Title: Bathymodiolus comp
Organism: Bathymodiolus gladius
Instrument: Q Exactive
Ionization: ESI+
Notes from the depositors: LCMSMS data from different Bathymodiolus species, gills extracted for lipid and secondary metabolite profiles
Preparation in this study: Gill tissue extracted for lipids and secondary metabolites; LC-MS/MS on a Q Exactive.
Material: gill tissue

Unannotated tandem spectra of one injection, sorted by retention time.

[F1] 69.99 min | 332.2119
strong (>30%): 332.2122 270.2697
medium (5-30%): 269.2667 304.8645 260.8745
weak (<5%): 98.9846 268.2632 271.2723 303.8673 286.8542 259.8775 90.9772 91.0546 240.2688

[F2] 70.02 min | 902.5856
strong (>30%): 651.5314 146.9817 86.0969
medium (5-30%): 629.5496 652.5349 775.5231 339.2890 630.5563 834.5974
weak (<5%): 71.0736 776.5295 66.9397 493.2661 650.5185 95.0859 90.9770 81.0703 69.0704

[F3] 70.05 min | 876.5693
strong (>30%): 625.5157 146.9816 86.0969
medium (5-30%): 603.5336 626.5189 749.5067 313.2733 808.5798
weak (<5%): 66.9479 184.0736 604.5418 750.5099 71.0735 90.9770 493.2692 624.5019 95.0859 81.0703 71.0861

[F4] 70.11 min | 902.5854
strong (>30%): 651.5310 146.9816 86.0968
medium (5-30%): 652.5344 629.5491 775.5231 339.2888 834.5969
weak (<5%): 630.5531 776.5281 493.2682 71.0734 95.0858

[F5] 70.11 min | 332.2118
strong (>30%): 332.2119 270.2695
medium (5-30%): 269.2664 304.8644
weak (<5%): 98.9845 260.8745 268.2630 271.2725 303.8678

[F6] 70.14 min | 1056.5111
strong (>30%): 146.9817 651.5314 86.0968
medium (5-30%): 629.5489 652.5343 184.0731 775.5251 339.2883 834.5948
weak (<5%): 784.4854 649.5176 650.5148 81.0705 226.9518 90.9771 121.1018 630.5519 288.9224 109.1010 493.2708

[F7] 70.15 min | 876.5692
strong (>30%): 146.9816 625.5157 86.0969
medium (5-30%): 603.5338 749.5097 626.5195 313.2736 808.5789 90.9770
weak (<5%): 876.5603 604.5367 750.5082 493.2699 71.0736 226.9516 184.0735 530.3579 81.0704 95.0860 71.0860

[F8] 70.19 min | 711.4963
strong (>30%): 681.4843 164.0083 711.4962 120.9664 680.4764 271.0939 651.4738
medium (5-30%): 665.4543 682.4860 549.4873 637.4566 59.0499 257.0776 90.9769 571.4698 548.4762 570.4585 650.4643 547.4691 543.3455 218.0555 569.4553 158.9643 611.4052 81.0705
weak (<5%): 226.9528 237.2214 146.9822

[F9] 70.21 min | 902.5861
strong (>30%): 651.5316 146.9817 86.0969
medium (5-30%): 629.5499 652.5350 775.5244 339.2893
weak (<5%): 834.5956 630.5536 776.5287 493.2704 71.0737 95.0862

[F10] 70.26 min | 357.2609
strong (>30%): 357.2608 296.2945
medium (5-30%): 90.9771 220.9344 296.2242 297.2977
weak (<5%): 257.0997 57.0705 69.0704 233.0784

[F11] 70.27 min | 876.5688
strong (>30%): 625.5156 146.9817 86.0969
medium (5-30%): 603.5349 749.5093 626.5181 313.2744 90.9770 184.0735 808.5784
weak (<5%): 624.5052 604.5384 493.2678 226.9515 95.0858 750.5103 158.9642 71.0862 85.1017 651.5250 71.0735

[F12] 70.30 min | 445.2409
strong (>30%): 345.1882 359.0285 91.0578 90.9772
medium (5-30%): 167.0553 86.0969 220.9347 73.0474 346.1929 360.0285 225.0435 273.1678 355.2067 149.0443 342.9960
weak (<5%): 341.0164 324.9854 223.0629 287.1450 229.1040

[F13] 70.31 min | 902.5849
strong (>30%): 651.5315 146.9817 86.0969
medium (5-30%): 652.5353 629.5499 775.5237 339.2886 834.5965
weak (<5%): 630.5544 493.2671 776.5267 71.0737 90.9770 95.0859

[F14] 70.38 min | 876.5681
strong (>30%): 146.9817 625.5157 86.0969
medium (5-30%): 603.5347 626.5192 749.5087 549.4854 90.9771 313.2728 624.5012 808.5776
weak (<5%): 184.0739 550.4874 604.5389 95.0860 493.2676 288.9230 71.0862 81.0704 226.9508

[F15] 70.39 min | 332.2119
strong (>30%): 332.2122
medium (5-30%): 270.2698 269.2666
weak (<5%): 98.9845 268.2635 304.8647 271.2725 260.8747 90.9771 286.8546 259.8774

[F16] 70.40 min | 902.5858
strong (>30%): 651.5316 146.9817 86.0969
medium (5-30%): 652.5345 629.5502 775.5243 339.2889 834.5981
weak (<5%): 630.5516 493.2702 776.5293 90.9770 95.0859 288.9217 109.1013 71.0734

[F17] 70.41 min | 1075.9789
strong (>30%): 549.4852 184.0733
medium (5-30%): 146.9817 550.4883 86.0969 226.9509 90.9769
weak (<5%): 651.5323 625.5142 733.5154 288.9225

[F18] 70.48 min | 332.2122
strong (>30%): 332.2122
medium (5-30%): 270.2698 269.2668
weak (<5%): 98.9846 271.2726 268.2633 304.8646 260.8746 90.9771 303.8670 240.2701

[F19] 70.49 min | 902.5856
strong (>30%): 651.5317 146.9817 86.0969
medium (5-30%): 652.5349 629.5497 775.5234 339.2898
weak (<5%): 834.6014 630.5563 90.9772 288.9229 71.0736 902.5952 776.5234 226.9514 493.2704 95.0860

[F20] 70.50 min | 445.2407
strong (>30%): 345.1880 359.0282 91.0578 90.9771
medium (5-30%): 167.0552 220.9344 73.0473 360.0280 346.1906 342.9979 149.0443 355.2065 225.0428
weak (<5%): 273.1662 86.0966 287.1448 341.0151 313.1967 229.1048 247.0932 59.0498

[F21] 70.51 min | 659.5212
strong (>30%): 129.0523
medium (5-30%): 553.4601 90.9771 59.0499 554.4616 269.2669 101.0600 268.2639
weak (<5%): 158.9644 89.0603

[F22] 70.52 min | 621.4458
strong (>30%): 553.4591
medium (5-30%): 554.4627 90.9751 575.4440
weak (<5%): 90.9815 90.0899 313.0259 369.0908

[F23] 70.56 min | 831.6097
strong (>30%): 301.1407 553.4587
medium (5-30%): 86.0969 146.9818 649.5146
weak (<5%): 302.1433 554.4647 184.0724 530.3611 59.0497 504.3449

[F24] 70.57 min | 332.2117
strong (>30%): 332.2121 270.2697
medium (5-30%): 269.2666
weak (<5%): 98.9845 268.2639 271.2724 304.8644 260.8748

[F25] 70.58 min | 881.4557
strong (>30%): 553.4591 350.9868 554.4626
medium (5-30%): 348.9898 272.9828 555.4651 86.0968 274.9790 146.9821 90.9771
weak (<5%): 349.9937 290.2460 226.9524 184.0738 351.9904

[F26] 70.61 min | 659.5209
strong (>30%): 129.0523
medium (5-30%): 553.4587 59.0499 90.9771 268.2650 101.0602 269.2672
weak (<5%): 66.9690 554.4615 66.9729 89.0604 57.0342

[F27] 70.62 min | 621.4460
strong (>30%): 553.4594
medium (5-30%): 90.9771 554.4631 575.4426 59.0499 90.0919
weak (<5%): 288.9234 80.9484

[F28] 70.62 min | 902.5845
strong (>30%): 651.5312 146.9817 86.0969
medium (5-30%): 652.5340 629.5505 775.5238 834.5953
weak (<5%): 90.9771 902.5900 226.9518 630.5543 339.2899 95.0859 288.9224 776.5259 493.2682 158.9651 491.2553 71.0735

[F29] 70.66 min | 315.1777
strong (>30%): 315.1764 90.9771
medium (5-30%): 254.2098 254.2462 269.2665
weak (<5%): 256.8784 300.8686 240.2318 255.2137 282.8553 255.1550 270.2683 268.2623 218.1889 270.2413

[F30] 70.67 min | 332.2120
strong (>30%): 332.2122
medium (5-30%): 270.2697 269.2667
weak (<5%): 98.9845 268.2633 271.2727 90.9771 260.8746 304.8646 240.2682
